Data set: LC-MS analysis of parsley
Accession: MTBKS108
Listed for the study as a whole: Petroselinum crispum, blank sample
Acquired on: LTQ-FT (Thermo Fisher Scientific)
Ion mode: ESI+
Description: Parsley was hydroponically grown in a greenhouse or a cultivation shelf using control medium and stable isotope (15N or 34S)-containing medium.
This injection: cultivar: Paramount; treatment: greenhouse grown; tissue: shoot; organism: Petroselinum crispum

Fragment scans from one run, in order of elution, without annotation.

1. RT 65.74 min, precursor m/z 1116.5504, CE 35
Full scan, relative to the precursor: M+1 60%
954.3047: 1000
792.3541: 671
918.5454: 95
1080.5769: 53
774.2903: 51
703.5383: 47
1062.4000: 36
900.4338: 35
816.3394: 32
671.5007: 25
936.2748: 25
996.2822: 24
1098.3171: 21

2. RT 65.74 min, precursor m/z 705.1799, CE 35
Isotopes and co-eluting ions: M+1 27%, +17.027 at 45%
686.3748: 1000
541.5858: 745
570.1125: 717
331.3180: 637
645.3424: 596
454.2978: 578
687.2876: 553
489.7620: 549
636.2257: 543
576.9065: 532
383.8300: 495
313.2681: 449
451.1505: 429
472.1265: 425
661.3715: 411
246.2371: 360
658.8145: 323
610.9603: 318
618.9750: 297
542.3733: 296
680.3094: 295
324.3990: 288
513.0759: 262
681.5339: 259
379.9289: 248
462.3252: 239
614.1257: 224
243.2822: 212

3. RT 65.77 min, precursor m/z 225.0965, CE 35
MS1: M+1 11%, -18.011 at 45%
207.1489: 1000
208.9232: 607
184.0015: 542
189.0363: 304
208.1311: 193
182.9466: 170
146.9827: 167
197.0220: 145
179.1346: 142
104.8782: 132
193.0426: 132
137.0116: 121
165.0440: 118
167.0916: 80
122.9899: 77
181.0064: 69
162.8464: 65
141.0557: 61
95.1182: 55
160.9711: 49
151.0080: 46
168.9452: 43
110.8615: 40
100.0310: 38
194.0603: 35
133.0289: 32
177.1687: 28
164.1679: 28

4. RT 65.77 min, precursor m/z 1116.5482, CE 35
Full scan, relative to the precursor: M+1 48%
954.3439: 1000
792.3726: 678
918.4161: 78
816.4567: 64
703.4633: 63
1080.4558: 48
671.3352: 45
774.3587: 40
900.4220: 40
834.3322: 32
936.5970: 31
1098.3115: 21

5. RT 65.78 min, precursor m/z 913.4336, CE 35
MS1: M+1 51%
751.3081: 1000
662.4037: 146
733.4116: 94
630.2473: 58
877.3871: 51
859.4136: 50
644.3996: 32
895.4440: 26
775.4173: 24

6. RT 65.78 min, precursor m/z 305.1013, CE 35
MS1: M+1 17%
203.0113: 1000
287.0941: 22

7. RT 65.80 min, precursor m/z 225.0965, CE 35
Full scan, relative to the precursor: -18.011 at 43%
207.0574: 1000
184.0278: 418
209.0020: 413
183.0279: 175
189.1177: 156
165.0932: 117
197.1400: 112
147.0188: 100
178.9692: 98
162.9805: 68
167.1249: 55
104.9570: 53
192.9767: 51
210.0777: 50
160.9825: 48
136.8706: 47
138.9213: 44
195.1572: 42
211.1550: 38
123.0802: 38
169.1225: 35
180.9395: 35
100.0517: 35
149.1325: 34
154.9570: 27
98.9742: 23
151.1630: 22

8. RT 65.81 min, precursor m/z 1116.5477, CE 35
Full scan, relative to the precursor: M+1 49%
955.4657: 1000
793.3934: 634
954.6122: 253
792.3708: 186
919.5531: 107
1081.3651: 74
704.4090: 57
901.3898: 47
835.4436: 37
1063.4844: 36
937.4805: 35
703.3212: 31
817.4371: 29
775.3053: 25
918.2297: 23

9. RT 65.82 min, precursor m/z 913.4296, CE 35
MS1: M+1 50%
751.2969: 1000
662.3284: 138
733.3001: 64
630.3203: 52
716.4642: 51
859.2646: 42
877.0885: 34
877.7277: 24
895.3160: 21

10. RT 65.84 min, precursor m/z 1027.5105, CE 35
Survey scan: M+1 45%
865.2869: 1000
736.3267: 835
898.3640: 556
590.4260: 268
847.2456: 84
790.4298: 55
778.3645: 52
952.4695: 48
1009.1412: 38
616.4781: 33
991.0850: 26
844.3855: 24
558.4888: 22
865.9739: 22

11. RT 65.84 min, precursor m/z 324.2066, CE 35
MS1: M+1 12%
268.1154: 1000
212.0298: 30

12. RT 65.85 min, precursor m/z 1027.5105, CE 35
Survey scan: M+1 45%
866.4568: 1000
737.4360: 799
899.5287: 467
865.7281: 422
898.7953: 295
736.2898: 221
591.4028: 198
848.3840: 161
590.4731: 145
992.3228: 47
617.4855: 43
779.4404: 40
953.6475: 39
974.1880: 32
845.4318: 31
616.2621: 31
791.5116: 30
1010.4276: 28
753.1980: 27
953.0422: 27
662.4855: 27
633.4299: 26
558.3812: 26
802.8888: 24
863.4387: 23
778.2488: 22

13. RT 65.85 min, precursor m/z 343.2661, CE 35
325.2439: 1000
240.2206: 63
307.2652: 47
315.3110: 21

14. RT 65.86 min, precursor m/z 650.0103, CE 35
631.3210: 1000
632.2263: 543
613.6736: 355
583.1378: 350
271.1040: 310
517.3162: 234
343.1607: 174
550.0465: 169
604.3058: 150
619.4793: 145
381.2413: 141
420.4105: 125
620.4230: 125
415.3227: 121
591.5891: 117
389.1002: 114
467.3040: 113
292.9297: 107
333.1909: 105
272.1890: 105
605.5058: 104
614.3804: 101
484.2449: 97
436.3795: 97
313.3183: 89
493.2111: 89
584.3326: 85
588.5307: 81

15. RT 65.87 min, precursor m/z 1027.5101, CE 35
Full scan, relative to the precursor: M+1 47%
865.3481: 1000
736.4058: 721
898.3127: 542
590.4005: 197
847.3125: 110
952.3370: 50
558.4961: 42
778.5270: 33
790.2302: 29
973.3453: 29
784.2448: 28
844.4995: 28
661.3706: 21

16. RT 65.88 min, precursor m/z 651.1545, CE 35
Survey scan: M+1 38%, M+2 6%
272.0214: 1000
520.2424: 899
271.0630: 881
519.2947: 388
566.1553: 99
433.9672: 68
476.0285: 57
404.2802: 51
634.3931: 51
633.5380: 48
616.2507: 38

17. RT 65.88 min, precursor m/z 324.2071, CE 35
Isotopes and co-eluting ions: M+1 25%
268.1071: 1000
212.1099: 40

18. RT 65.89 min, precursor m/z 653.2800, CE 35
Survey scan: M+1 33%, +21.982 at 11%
271.0591: 1000
521.2091: 776
272.1583: 716
635.3431: 420
273.1616: 391
520.2101: 285
519.1927: 232
567.1071: 123
634.6408: 109
476.8795: 101
404.7982: 61
617.6562: 60
579.0611: 57
490.8359: 50
246.9844: 48
467.3052: 46
636.4272: 46
375.1887: 46
235.0500: 45
339.0319: 43
435.3683: 43
620.7098: 39
349.9966: 37
595.2891: 37
564.8850: 37
572.3663: 36
453.4079: 35
346.1492: 34

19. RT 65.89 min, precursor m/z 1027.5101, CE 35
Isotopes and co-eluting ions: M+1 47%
866.3429: 1000
737.4364: 521
899.4696: 442
736.3125: 169
591.3446: 106
865.2708: 101
898.4916: 100
590.3665: 84
953.5928: 64
848.4762: 57
1010.2163: 35
790.8066: 35
845.3312: 31
847.8408: 29
863.4924: 28
753.4340: 26
974.6914: 22
559.5035: 20

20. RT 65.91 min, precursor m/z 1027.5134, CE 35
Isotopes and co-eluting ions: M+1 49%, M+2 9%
865.3265: 1000
736.2525: 782
898.3040: 542
590.4154: 144
847.4751: 76
952.4957: 43
778.2506: 38
558.4323: 36
790.4231: 31
616.4799: 26
752.4200: 26
661.2991: 24
844.4965: 24
718.3223: 23
795.2727: 20

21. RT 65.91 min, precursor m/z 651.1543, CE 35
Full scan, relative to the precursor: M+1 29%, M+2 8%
272.0930: 1000
271.0450: 955
520.0801: 847
519.1549: 292
634.2911: 108
566.1176: 83
433.2751: 56
476.2322: 43
434.2129: 40
608.3204: 24
502.0895: 22
616.4238: 21
615.6559: 21

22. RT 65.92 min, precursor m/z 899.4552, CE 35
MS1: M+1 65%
737.3935: 1000
648.4146: 145
616.3911: 117
719.4407: 88
845.4304: 64
863.3632: 39
881.2602: 37
761.4511: 34
779.4483: 23
827.4555: 23

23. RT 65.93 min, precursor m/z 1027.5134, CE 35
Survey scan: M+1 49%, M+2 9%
866.4683: 1000
737.3463: 673
899.3162: 578
736.5307: 448
865.8422: 377
591.5895: 181
590.5098: 137
848.5588: 122
898.4714: 103
1010.4391: 68
953.5636: 56
952.8069: 37
726.1852: 37
992.2522: 35
753.4811: 34
912.7360: 29
796.3147: 29
662.3240: 28
880.9425: 25
785.3468: 23
661.2617: 23
570.7336: 22
845.4121: 22
847.3278: 22
717.2335: 22
634.3931: 21
617.3818: 21
791.6740: 20

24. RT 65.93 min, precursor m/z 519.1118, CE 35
271.0563: 1000
433.0557: 246
371.1882: 71
501.0831: 38
475.1080: 29

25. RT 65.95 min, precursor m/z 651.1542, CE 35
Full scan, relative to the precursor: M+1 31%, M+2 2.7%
271.0634: 1000
520.1317: 927
272.1536: 876
519.2338: 244
566.1134: 87
634.2448: 67
433.0939: 52
476.1872: 52
434.1791: 44
616.5184: 34
633.6197: 25
564.9040: 21
404.2731: 20

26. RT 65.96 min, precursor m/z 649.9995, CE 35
631.0830: 1000
632.1014: 997
568.7593: 858
354.1650: 608
315.3245: 558
591.4918: 543
271.0266: 542
537.4265: 527
475.2001: 494
619.8642: 470
487.1330: 469
575.1995: 455
578.0102: 420
524.1988: 409
557.1728: 408
421.0828: 372
603.6912: 357
437.3041: 351
553.5714: 347
629.9948: 340
381.1718: 337
587.1768: 334
620.4788: 321
443.4586: 319
573.0467: 308
617.1890: 308
521.3294: 284
520.3796: 283

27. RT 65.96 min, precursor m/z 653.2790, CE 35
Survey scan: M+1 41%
271.0846: 1000
521.2426: 906
273.1127: 817
272.0890: 723
520.3663: 539
635.1129: 508
567.0397: 135
579.5681: 135
435.3065: 111
477.1765: 108
301.2269: 65
571.8848: 63
395.0324: 62
308.9326: 61
593.3008: 57
263.1876: 57
591.2365: 54
389.0725: 50
617.3226: 47
507.4056: 44
595.1085: 43
459.3327: 38
367.2819: 37
577.1234: 33
607.3895: 33
636.5502: 33
307.1162: 32
327.3954: 32

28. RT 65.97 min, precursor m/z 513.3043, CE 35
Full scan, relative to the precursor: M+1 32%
351.3141: 1000
495.2784: 384
439.2305: 193
453.2587: 164
477.2617: 154
471.9808: 108
267.0318: 104
432.1420: 102
485.2709: 91
383.2201: 84
306.2729: 81
295.2834: 80
279.0859: 80
375.4080: 75
325.2609: 74
311.2721: 73
379.3173: 71
250.9431: 65
498.2181: 63
239.1914: 59
354.9871: 59
425.2041: 58
455.1459: 56
194.8642: 55
316.0759: 52
367.2465: 50
341.0625: 48
435.2853: 44

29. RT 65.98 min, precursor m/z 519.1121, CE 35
270.9971: 1000
433.0333: 207
371.2532: 60
500.7338: 46
475.0778: 34

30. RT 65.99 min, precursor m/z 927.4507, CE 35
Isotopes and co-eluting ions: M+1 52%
765.3361: 1000
676.3434: 154
747.2143: 102
644.2984: 80
891.3735: 57
873.4794: 40
789.3704: 28
909.3053: 27
